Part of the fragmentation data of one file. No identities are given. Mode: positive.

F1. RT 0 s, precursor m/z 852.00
50-100%:
620.135	638.126	834.235
10-50%:
409.130	537.066	594.114	610.126	808.208
0-10%:
308.111	391.132	520.066	576.104	602.117	603.107	621.116	753.210	755.190	835.184

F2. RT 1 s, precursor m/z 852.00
50-100%:
620.135	638.126	834.236
10-50%:
409.129	537.092	594.115	610.126	808.209
0-10%:
308.113	391.131	520.067	576.103	602.117	603.108	621.117	753.211	755.231	835.175

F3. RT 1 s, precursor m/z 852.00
50-100%:
620.136	638.126	834.236
10-50%:
409.128	537.094	594.115	610.127	808.209
0-10%:
308.113	391.132	520.071	576.100	602.118	621.115	638.745	753.211	755.232	835.184

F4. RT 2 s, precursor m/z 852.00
50-100%:
620.137	638.128	834.236
10-50%:
409.128	537.066	594.116	610.130	808.211
0-10%:
308.113	391.136	520.068	576.103	602.119	621.117	638.746	753.211	755.231	835.185

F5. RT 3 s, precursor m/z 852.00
50-100%:
620.136	638.126	834.234
10-50%:
409.129	537.096	594.116	610.128	808.209
0-10%:
308.112	391.134	520.065	576.100	602.117	621.115	638.745	753.210	755.229	835.183

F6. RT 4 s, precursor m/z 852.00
50-100%:
620.135	638.125	834.233
10-50%:
409.128	537.096	594.115	610.128	808.209
0-10%:
308.112	391.132	520.065	576.099	602.118	621.115	638.742	753.208	755.228	835.173

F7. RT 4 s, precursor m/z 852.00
50-100%:
620.132	638.123	834.231
10-50%:
409.127	537.060	594.113	610.126	808.206
0-10%:
308.111	391.130	520.065	576.098	602.117	603.104	621.113	753.206	755.225	835.171

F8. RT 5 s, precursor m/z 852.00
50-100%:
620.134	638.124	834.233
10-50%:
409.126	537.062	594.115	610.128	808.209
0-10%:
308.109	391.132	520.066	576.099	602.120	603.106	621.112	753.206	755.226	835.173

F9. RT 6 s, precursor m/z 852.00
50-100%:
620.132	638.124	834.232
10-50%:
409.124	537.092	594.114	610.128	808.208
0-10%:
308.111	391.130	520.064	576.099	602.119	603.105	621.109	753.208	755.225	835.173

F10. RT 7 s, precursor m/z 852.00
50-100%:
620.134	638.126	834.234
10-50%:
409.126	537.096	594.116	610.130	808.210
0-10%:
308.113	391.131	520.066	576.104	602.121	603.106	621.112	753.209	755.226	835.183

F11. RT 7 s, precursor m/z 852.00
50-100%:
620.135	638.125	834.234
10-50%:
409.124	537.096	594.115	610.130	808.210
0-10%:
308.114	391.132	520.064	576.105	602.123	603.107	621.111	753.216	755.230	835.184

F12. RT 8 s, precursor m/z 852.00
50-100%:
620.136	638.127	834.236
10-50%:
409.125	537.097	594.117	610.131	808.213
0-10%:
308.112	391.131	520.066	576.108	602.125	603.109	621.113	753.178	755.232	835.185

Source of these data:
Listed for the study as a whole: Serratia, Stenotrophomonas, Pantoea, Xenorhabdus
MS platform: LTQ Velos
This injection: material: bacterial culture extract
Dataset: Desferrioxamine from 9 bacteria in insects that feed from cycads
Accession: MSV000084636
